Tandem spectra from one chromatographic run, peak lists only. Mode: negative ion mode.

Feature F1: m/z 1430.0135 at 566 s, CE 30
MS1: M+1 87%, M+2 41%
78.9580; 41
152.9948; 65
187.2132; 5
255.2329; 100
281.2485; 78
283.2657; 7
304.2594; 13
307.2648; 7
391.2272; 17
417.2397; 10
431.5268; 5
558.1085; 6
699.4890; 7
1430.0288; 7

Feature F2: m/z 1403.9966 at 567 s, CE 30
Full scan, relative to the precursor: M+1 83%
78.9577; 29
96.9686; 4
152.9949; 41
219.8976; 4
255.2025; 4
255.2328; 100
281.2472; 45
284.0369; 4
303.0474; 4
304.2562; 17
391.2258; 18
409.2343; 5
417.2463; 4
673.4828; 23
887.7495; 5
1403.9922; 7

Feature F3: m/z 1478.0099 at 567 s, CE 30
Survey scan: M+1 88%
71.9932; 14
78.9578; 17
122.9110; 13
176.0687; 15
184.9410; 18
189.1637; 14
281.2481; 100
304.2301; 45
593.0435; 17
646.8514; 17
925.9053; 18
1053.9597; 17
1389.1190; 17

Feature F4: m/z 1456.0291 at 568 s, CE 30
78.9579; 52
152.9954; 65
255.2317; 13
279.2319; 12
281.2485; 100
282.2523; 30
283.2646; 13
304.2231; 20
304.2643; 24
712.5663; 12

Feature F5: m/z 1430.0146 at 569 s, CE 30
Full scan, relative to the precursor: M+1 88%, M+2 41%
71.9951; 10
78.9578; 38
152.9949; 71
255.2332; 100
262.1988; 9
279.2372; 10
281.2489; 89
283.2651; 16
304.2338; 37
307.2645; 12
369.9982; 8
391.2261; 10
650.8915; 9
673.4830; 10
699.4925; 17
711.5931; 13
1430.0204; 11

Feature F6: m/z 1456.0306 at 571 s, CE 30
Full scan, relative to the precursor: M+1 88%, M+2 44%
78.9577; 82
123.9164; 12
152.9954; 93
153.8084; 12
255.2323; 16
279.2311; 56
281.2485; 100
283.2639; 79
304.2307; 32
697.4840; 17
699.4958; 26

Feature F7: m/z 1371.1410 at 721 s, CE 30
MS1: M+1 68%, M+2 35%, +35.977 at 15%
71.9939; 15
304.2570; 56
758.4998; 16
1239.0449; 100

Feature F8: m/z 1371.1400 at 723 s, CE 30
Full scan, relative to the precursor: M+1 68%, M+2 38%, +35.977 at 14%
92.0922; 18
115.9750; 14
131.0890; 22
168.2027; 16
220.0768; 16
304.2339; 67
332.2685; 16
872.2007; 17
1021.2608; 18
1239.0349; 100

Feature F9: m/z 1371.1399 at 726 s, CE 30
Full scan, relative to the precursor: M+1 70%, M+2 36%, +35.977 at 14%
131.0881; 12
283.1348; 9
304.2431; 46
984.7422; 15
1239.0420; 100

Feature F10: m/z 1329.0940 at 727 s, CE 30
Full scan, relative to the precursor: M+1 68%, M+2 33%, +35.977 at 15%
75.9206; 22
108.9308; 21
190.1652; 21
304.2357; 100
368.8169; 29
428.1083; 28
629.6247; 27
711.5869; 26
711.7150; 40
1239.0316; 96

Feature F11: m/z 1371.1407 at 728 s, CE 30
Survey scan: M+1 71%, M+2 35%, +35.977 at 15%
131.0892; 16
304.2398; 76
442.6921; 12
848.6822; 13
984.7376; 31
1239.0371; 100

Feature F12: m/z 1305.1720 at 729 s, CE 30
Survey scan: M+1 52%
111.1385; 26
174.0718; 23
304.2507; 100
382.3932; 25
399.7215; 26
684.8105; 25
711.6568; 33
1113.2217; 25

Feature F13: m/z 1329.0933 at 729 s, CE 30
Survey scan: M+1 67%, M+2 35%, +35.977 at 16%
87.0282; 24
95.1036; 25
159.0257; 21
240.9279; 22
304.2279; 47
304.2659; 47
597.8331; 23
685.8761; 21
1171.2076; 23
1238.0325; 24
1239.0409; 100
1306.5634; 25

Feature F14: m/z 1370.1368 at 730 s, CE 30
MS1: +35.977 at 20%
83.9580; 10
304.2300; 31
508.4304; 11
697.6096; 12
983.7441; 46
1238.0481; 100
1254.4714; 13

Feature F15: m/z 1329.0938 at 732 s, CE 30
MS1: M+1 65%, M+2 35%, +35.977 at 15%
89.0422; 15
304.2466; 70
317.0046; 14
472.0385; 14
1239.0303; 100

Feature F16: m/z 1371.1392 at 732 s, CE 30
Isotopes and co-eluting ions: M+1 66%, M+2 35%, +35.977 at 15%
107.1346; 12
304.2336; 51
372.2620; 11
493.3878; 12
712.1136; 23
984.7442; 23
1239.0364; 100

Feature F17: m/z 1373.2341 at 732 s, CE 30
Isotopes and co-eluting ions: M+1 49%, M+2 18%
193.9688; 47
304.2282; 100
304.2652; 97
618.1424; 49
711.6055; 62
1207.3683; 47
1241.0447; 65

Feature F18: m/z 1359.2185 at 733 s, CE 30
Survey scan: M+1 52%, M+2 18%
304.2619; 100
374.1757; 49
377.1657; 52
899.3726; 52

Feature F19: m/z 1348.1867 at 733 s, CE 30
89.9203; 46
162.8196; 63
250.2272; 55
711.6128; 100
738.4135; 51
879.3174; 61
1254.2784; 58

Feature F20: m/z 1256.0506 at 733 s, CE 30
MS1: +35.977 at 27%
304.2343; 30
304.2663; 15
375.0082; 12
387.9411; 13
416.3818; 14
509.0181; 11
653.3787; 12
711.5341; 21
983.7358; 26
1199.3892; 14
1238.0311; 100

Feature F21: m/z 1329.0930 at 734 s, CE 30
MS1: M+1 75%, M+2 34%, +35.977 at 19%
118.0326; 17
158.0962; 17
199.7876; 19
304.2522; 84
542.6077; 24
984.7264; 20
1239.0255; 100

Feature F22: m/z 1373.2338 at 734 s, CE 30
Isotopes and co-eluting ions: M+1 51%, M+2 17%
286.1742; 24
291.2755; 22
304.2518; 100
404.1608; 25
449.2867; 23
500.2783; 24
712.1416; 28
1144.5302; 22
1191.1094; 26
1241.0649; 28

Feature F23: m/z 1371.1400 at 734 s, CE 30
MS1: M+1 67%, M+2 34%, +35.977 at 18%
114.9478; 10
131.0891; 47
265.2975; 13
268.1490; 11
304.2345; 50
304.2743; 10
518.2955; 11
711.6389; 17
932.3677; 11
983.7413; 15
984.7488; 40
1239.0486; 100

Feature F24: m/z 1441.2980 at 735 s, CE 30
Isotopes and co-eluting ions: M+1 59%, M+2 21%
133.8876; 28
304.2232; 52
304.2636; 100
316.9193; 28
712.8729; 27
1150.4161; 30
1166.2328; 29
1413.2637; 32

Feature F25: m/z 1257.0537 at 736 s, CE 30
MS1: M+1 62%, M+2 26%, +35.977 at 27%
146.9739; 16
182.8671; 13
235.8449; 14
304.2334; 36
353.2219; 14
782.6975; 16
984.7484; 25
1008.5939; 15
1239.0359; 100

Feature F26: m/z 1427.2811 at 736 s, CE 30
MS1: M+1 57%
304.2245; 84
304.2651; 100
712.3586; 67
804.8527; 45
879.9625; 55

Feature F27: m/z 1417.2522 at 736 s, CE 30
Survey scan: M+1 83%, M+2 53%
245.1919; 25
304.2574; 100
387.8938; 22
711.5743; 38

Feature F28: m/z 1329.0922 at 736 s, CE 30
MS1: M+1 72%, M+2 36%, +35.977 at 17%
208.9589; 22
292.8955; 19
304.2324; 78
304.2685; 25
551.5739; 24
698.8425; 19
979.9493; 22
984.7403; 37
995.8182; 20
1086.1990; 20
1239.0278; 100

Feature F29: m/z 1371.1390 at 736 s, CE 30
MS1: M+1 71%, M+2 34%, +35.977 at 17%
131.0886; 13
142.9786; 9
289.0907; 12
304.2522; 49
353.1057; 11
466.1686; 11
492.7968; 12
594.7830; 12
712.1122; 13
984.7467; 15
1239.0463; 100

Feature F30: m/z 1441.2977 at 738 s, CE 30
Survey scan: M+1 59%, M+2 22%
95.9166; 17
199.1980; 20
203.0421; 18
304.2578; 100
599.1708; 18
712.4843; 26
1153.0061; 20

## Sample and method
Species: Homo sapiens
Acquired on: Thermo Q Exactive HF hybrid Orbitrap
Sample: treatment: fatty acid supplementation; material: iPSC-derived cardiomyocytes; time: 6 days; method: reversed phase C18, negative mode; mass range: highmz; genotype: HADHA knockout
Title: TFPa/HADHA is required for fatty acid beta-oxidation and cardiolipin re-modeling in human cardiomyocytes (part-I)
